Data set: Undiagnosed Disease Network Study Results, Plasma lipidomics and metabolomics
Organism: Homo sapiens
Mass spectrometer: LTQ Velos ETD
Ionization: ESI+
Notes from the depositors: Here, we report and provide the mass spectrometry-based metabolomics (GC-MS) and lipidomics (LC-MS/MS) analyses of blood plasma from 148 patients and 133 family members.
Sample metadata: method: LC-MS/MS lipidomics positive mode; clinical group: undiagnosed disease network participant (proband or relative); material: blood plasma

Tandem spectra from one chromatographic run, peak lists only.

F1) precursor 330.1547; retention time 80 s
145.044 4
165.068 8
186.026 32
187.237 5
207.148 100
231.261 5
245.065 3
254.310 3
258.146 5
267.283 2
272.306 12
282.298 2
302.816 6
312.265 5
313.217 17
321.055 3

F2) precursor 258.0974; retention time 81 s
98.941 40
117.103 12
138.977 17
142.820 10
155.092 13
158.014 21
168.071 9
171.034 9
185.854 10
187.036 11
198.015 14
198.989 24
205.141 14
213.121 8
216.991 17
240.271 96
241.109 100
242.164 11

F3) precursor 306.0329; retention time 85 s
120.982 12
138.993 35
148.988 10
226.886 4
247.979 1
265.991 7
275.986 2
288.023 1
306.033 100

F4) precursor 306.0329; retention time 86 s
96.116 12
120.935 17
139.109 18
169.078 10
195.088 10
203.259 13
205.111 28
243.033 16
243.903 14
244.991 12
245.821 41
253.116 13
265.027 15
267.954 24
278.950 66
287.026 25
288.265 83
289.098 100

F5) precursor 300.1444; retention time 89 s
94.986 8
106.033 8
153.015 8
164.974 7
166.952 6
168.033 14
170.087 7
172.047 10
182.031 8
202.260 8
228.018 9
236.166 7
240.840 10
254.165 15
257.870 11
271.279 7
282.221 88
283.082 100

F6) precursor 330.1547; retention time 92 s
145.021 9
185.994 52
187.041 8
207.000 100
210.847 4
213.066 5
241.921 3
245.055 6
254.020 4
258.096 6
272.091 26
284.253 8
295.195 5
302.842 10
312.147 17
313.113 18
320.795 4
330.156 28

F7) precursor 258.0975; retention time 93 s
81.086 4
104.109 6
137.107 6
139.025 3
164.914 13
178.900 10
187.034 13
194.043 9
195.248 3
200.026 10
201.175 3
214.216 7
222.155 9
223.112 13
230.059 6
230.788 6
240.058 40
241.054 100

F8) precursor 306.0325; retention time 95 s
120.982 13
138.993 35
148.988 10
226.886 4
247.979 1
265.991 8
275.986 2
288.022 2
306.033 100

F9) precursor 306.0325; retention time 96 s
113.057 19
121.074 21
137.081 23
151.048 13
169.042 16
220.971 15
223.024 13
225.975 13
243.032 23
246.151 23
260.241 17
264.202 29
267.961 11
270.060 24
271.173 10
278.932 63
288.025 45
289.110 100

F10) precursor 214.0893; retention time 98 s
108.086 5
125.107 5
132.176 9
139.058 9
153.065 4
155.124 48
157.193 10
157.967 11
167.018 9
168.159 4
170.157 4
172.096 31
179.170 35
179.826 8
196.206 44
197.186 100
198.104 9

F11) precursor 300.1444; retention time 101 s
74.047 5
105.975 10
115.061 8
135.036 5
150.011 6
151.189 10
152.043 8
168.193 6
240.188 11
244.182 5
247.047 5
259.045 5
263.943 10
265.155 34
271.104 11
282.135 75
283.285 76
300.143 100

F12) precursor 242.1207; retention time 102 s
106.076 27
142.159 16
154.131 17
156.069 17
169.136 17
182.117 75
183.022 41
196.130 32
197.080 15
198.190 12
200.037 11
200.873 15
206.254 24
214.147 9
215.111 9
222.853 45
224.093 100
225.018 33

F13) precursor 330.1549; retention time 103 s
123.063 3
145.153 4
153.162 2
169.126 2
175.031 3
183.230 3
186.091 36
187.015 3
206.058 5
207.054 100
228.190 3
266.846 2
269.188 3
272.317 12
303.066 3
313.166 15

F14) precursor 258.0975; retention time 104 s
96.095 10
97.047 3
99.016 8
115.048 4
123.107 8
136.106 4
165.091 3
168.064 14
181.060 5
186.060 3
195.211 3
213.052 5
214.011 5
216.059 8
217.027 3
226.202 5
240.213 50
240.978 100

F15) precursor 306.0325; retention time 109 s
148.173 6
157.061 9
166.184 8
178.115 10
182.219 8
217.034 16
231.152 8
243.855 7
249.104 7
251.222 11
259.218 6
262.171 9
263.103 8
264.317 5
274.028 10
278.967 54
288.171 87
288.987 100

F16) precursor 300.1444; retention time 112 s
125.163 4
127.865 3
138.130 8
139.083 6
163.162 8
165.036 4
168.162 4
172.224 15
173.104 5
190.070 4
200.084 11
202.069 11
241.181 14
254.312 6
257.231 7
268.914 9
282.176 58
283.091 100

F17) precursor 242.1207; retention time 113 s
110.096 6
110.996 3
124.085 8
142.085 12
155.073 3
164.144 3
165.071 3
170.092 11
182.120 43
183.072 13
196.212 8
199.051 13
200.218 15
200.992 9
207.002 14
215.157 23
224.164 100
225.241 28

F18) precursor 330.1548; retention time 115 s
123.078 3
124.141 3
144.971 7
165.023 5
185.987 29
207.095 100
207.779 3
258.122 5
267.184 3
268.192 4
270.127 6
271.074 5
272.166 5
302.329 4
303.069 6
312.202 14
313.204 10
315.242 3

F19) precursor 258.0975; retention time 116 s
99.015 14
136.075 6
147.177 8
161.008 5
161.846 6
168.209 11
185.893 5
194.247 7
195.060 9
198.024 16
199.086 8
212.157 19
216.204 25
216.832 6
222.998 19
230.133 10
240.025 20
241.066 100

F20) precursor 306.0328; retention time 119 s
120.982 12
138.993 34
148.988 10
226.886 4
247.979 1
265.991 7
275.986 2
288.023 2
306.033 100

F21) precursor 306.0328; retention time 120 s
95.104 8
109.087 7
121.046 10
145.021 18
185.010 24
208.088 18
217.925 13
222.138 10
243.191 12
247.165 13
260.097 14
263.225 21
272.320 11
278.969 70
287.098 22
288.254 91
289.178 100
299.028 18

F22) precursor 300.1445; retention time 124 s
83.086 9
95.035 5
151.100 7
154.037 5
164.018 5
167.999 45
170.174 8
209.232 10
215.127 5
236.948 15
238.127 22
254.278 6
255.279 22
256.239 10
258.911 6
272.120 13
282.129 100
283.085 75

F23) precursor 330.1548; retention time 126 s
145.107 10
165.091 5
186.103 28
201.051 4
207.021 100
253.062 3
258.007 7
267.268 6
268.330 7
271.185 4
272.100 10
284.349 5
288.156 6
289.103 4
294.225 4
303.214 6
311.951 19
313.127 27

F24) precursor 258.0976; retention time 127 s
83.092 17
99.015 9
107.977 8
130.162 14
150.090 10
153.168 9
158.011 24
168.022 13
170.973 9
195.118 9
196.110 13
198.032 9
198.946 12
223.176 9
224.889 15
229.128 17
240.220 70
241.192 100

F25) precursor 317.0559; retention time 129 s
253.319 3
269.824 3
270.957 100
273.054 3
274.196 3
278.946 3
289.004 58
290.085 2
298.127 6
298.998 82
300.086 4

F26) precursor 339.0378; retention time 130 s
111.066 2
209.020 2
239.120 4
247.149 2
265.091 7
278.971 9
280.949 100
283.211 2
293.153 6
296.987 5
298.084 3
303.280 6
310.984 56
312.227 3
321.155 30
339.036 2

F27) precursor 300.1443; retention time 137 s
254.122 3
256.207 4
272.288 3
282.190 11
283.153 100
283.913 2

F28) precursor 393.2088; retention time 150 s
133.141 1
177.200 1
221.170 1
223.229 1
254.046 1
273.698 1
337.125 10
340.722 1
374.431 1
387.263 1
393.214 100

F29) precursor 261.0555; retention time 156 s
106.114 2
182.954 100
201.811 14
205.102 6
215.259 5
229.044 84
233.217 7

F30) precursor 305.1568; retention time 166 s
87.045 12
109.024 5
129.015 21
161.196 11
208.867 6
217.896 9
222.949 33
248.991 4
250.991 9
259.082 35
273.085 51
276.964 15
287.232 100
288.128 4
290.902 11

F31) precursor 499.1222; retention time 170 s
99.007 25
128.953 44
154.071 21
157.881 20
164.930 65
170.175 20
182.039 24
188.058 21
261.056 100
328.829 41
328.858 46
332.199 23
381.189 22
383.433 20
461.467 22

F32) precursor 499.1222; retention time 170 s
261.004 100
271.147 3
306.780 2
328.914 12
417.021 2
481.135 3
482.357 5

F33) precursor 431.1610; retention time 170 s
168.937 4
193.045 100
211.097 4
261.107 22
317.384 4
318.851 9
320.948 19
343.228 8
348.952 6
371.130 8
373.146 7
386.784 7
389.954 4
396.204 4
408.737 6
412.302 14
413.136 21
414.402 8

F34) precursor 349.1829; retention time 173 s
121.109 11
188.861 10
210.172 8
220.861 9
225.168 8
248.945 7
261.225 28
267.188 6
271.142 6
273.178 12
287.251 15
289.174 10
291.082 22
313.177 11
317.244 17
321.228 7
331.303 62
340.391 100

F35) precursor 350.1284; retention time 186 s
114.982 4
123.036 4
143.067 4
169.058 3
170.174 4
171.033 100
202.002 6
218.084 99
246.994 6
250.164 6
295.080 5
305.196 4
314.246 3
318.141 5
320.138 5
331.220 7
332.136 25
333.160 11

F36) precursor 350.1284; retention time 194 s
111.057 4
144.054 14
147.081 3
171.005 100
186.143 3
216.159 4
218.098 89
219.073 8
233.154 4
247.182 8
248.145 6
272.076 4
291.130 6
307.204 6
314.166 11
320.081 4
329.343 6
332.312 25

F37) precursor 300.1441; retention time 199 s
97.048 2
99.030 13
106.109 2
135.084 3
167.974 2
169.091 3
203.098 3
221.973 2
240.219 6
241.240 10
258.018 3
265.261 2
268.174 10
282.163 39
283.217 100
284.204 2

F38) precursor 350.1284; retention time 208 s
97.077 4
143.159 9
154.144 3
171.077 100
188.919 2
189.837 3
192.061 6
212.198 2
213.108 2
218.170 68
218.849 3
261.134 2
287.170 6
290.307 6
304.315 3
314.275 3
318.218 4
333.332 4

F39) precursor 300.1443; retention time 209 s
86.117 24
90.098 5
115.043 8
120.008 4
123.164 5
174.132 6
177.995 2
193.198 3
195.079 4
208.189 4
214.084 4
226.256 5
244.173 4
256.213 4
264.263 5
267.955 3
283.194 100
283.863 3

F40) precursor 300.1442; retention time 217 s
101.028 3
161.055 2
167.091 8
168.001 2
187.228 2
200.129 5
212.020 2
217.113 2
225.167 2
226.110 4
254.238 7
255.174 6
264.105 2
265.088 7
268.073 5
282.057 46
283.107 100
283.917 7

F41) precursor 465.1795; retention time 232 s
331.076 4
377.016 3
387.084 68
409.022 57
433.043 100
446.117 2
447.191 7

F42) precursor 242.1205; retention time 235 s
106.067 9
110.038 5
121.016 8
127.938 5
136.056 3
140.069 6
150.146 10
165.106 3
181.992 34
183.204 20
196.180 12
200.110 6
207.195 8
213.042 7
214.080 4
224.104 100
225.148 54
229.035 4

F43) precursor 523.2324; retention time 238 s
221.120 3
335.213 5
349.258 4
365.371 3
403.152 7
425.129 6
435.230 5
445.356 4
455.346 5
463.218 11
464.342 11
465.122 100
479.155 5
485.059 3
491.317 3
505.013 26
506.271 5
514.287 14

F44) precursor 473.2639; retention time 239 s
197.064 8
265.101 12
285.051 8
371.120 27
375.082 8
385.139 8
387.279 7
391.237 7
409.175 35
410.131 12
413.003 21
415.145 14
417.268 11
427.166 13
437.263 31
441.261 9
455.190 100
456.246 18

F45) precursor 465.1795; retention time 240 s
331.122 5
377.049 3
387.128 64
409.087 50
433.110 100

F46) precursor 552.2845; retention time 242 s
239.159 10
309.187 4
327.090 24
409.116 6
453.697 5
454.347 4
458.713 6
465.168 100
467.044 5
494.339 8
496.175 5
516.180 9
517.149 7
524.977 4
533.359 9
534.350 27
535.151 6
543.394 10

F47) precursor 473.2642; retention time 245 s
131.031 11
193.124 13
264.272 12
283.268 13
311.320 14
325.328 14
343.212 22
371.282 80
409.147 46
410.285 16
413.277 15
415.269 36
417.131 34
429.481 17
437.353 19
454.313 11
455.261 100
456.299 28

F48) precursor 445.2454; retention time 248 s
137.047 8
164.982 12
197.150 6
223.207 10
240.901 7
257.114 8
313.204 6
340.940 8
381.291 10
383.101 9
385.262 29
386.065 7
399.312 19
403.201 9
409.088 25
426.393 8
427.392 100
428.852 98

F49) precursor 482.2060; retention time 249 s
127.140 38
142.992 33
214.129 40
274.771 38
278.853 59
282.179 32
296.863 77
310.059 41
314.885 44
339.247 100
462.666 39

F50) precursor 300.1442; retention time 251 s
137.171 3
168.044 7
185.084 5
188.176 3
190.205 6
195.119 5
209.047 4
238.231 9
240.127 4
241.085 3
242.093 5
244.110 3
246.284 4
258.846 2
265.136 11
266.228 2
282.060 34
283.145 100

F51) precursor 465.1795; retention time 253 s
331.108 5
377.045 3
387.135 61
409.065 51
433.099 100

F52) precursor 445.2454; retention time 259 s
160.090 7
165.028 7
240.888 6
267.179 6
327.982 6
333.163 15
359.031 15
364.935 6
385.153 13
387.027 6
388.866 9
399.191 10
409.258 23
426.239 35
427.241 100
428.178 11
428.981 78
436.704 7

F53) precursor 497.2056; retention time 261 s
196.951 11
301.051 2
401.124 46
409.016 2
419.087 100
440.046 7
441.057 7
447.064 25
465.062 57
466.071 4
479.079 26

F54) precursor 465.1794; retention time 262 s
331.159 5
377.092 3
387.176 65
409.125 38
433.141 100

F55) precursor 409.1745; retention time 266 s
245.174 4
331.056 56
351.055 4
351.958 5
353.060 8
376.999 100
390.318 3
391.143 7

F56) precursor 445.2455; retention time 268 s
195.067 5
221.792 9
237.077 4
253.121 9
271.094 7
294.179 7
318.960 5
329.363 13
341.073 6
347.113 4
369.211 7
385.013 11
399.354 19
403.170 5
409.203 40
427.322 50
428.828 100
436.680 13

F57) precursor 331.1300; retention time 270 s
83.102 9
99.085 6
100.993 5
174.969 69
180.936 7
186.052 3
227.064 8
231.039 49
271.122 12
272.137 2
275.004 100
301.080 3
313.179 5

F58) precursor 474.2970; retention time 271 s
108.927 2
267.148 3
331.217 3
367.206 2
376.967 4
387.127 100
388.232 2
409.114 3
409.839 3
413.443 7
414.957 4
437.299 5
438.198 2
439.261 2
455.235 14
456.363 13
457.286 9
465.391 4

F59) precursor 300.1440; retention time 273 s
136.843 7
164.956 6
181.140 8
184.185 15
195.017 6
207.098 6
210.162 7
216.076 12
226.094 5
234.296 9
240.123 21
246.242 7
250.241 41
253.196 13
254.162 22
258.206 10
282.171 48
283.240 100

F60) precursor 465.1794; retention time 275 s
331.210 5
377.144 3
387.200 61
409.112 36
433.160 100
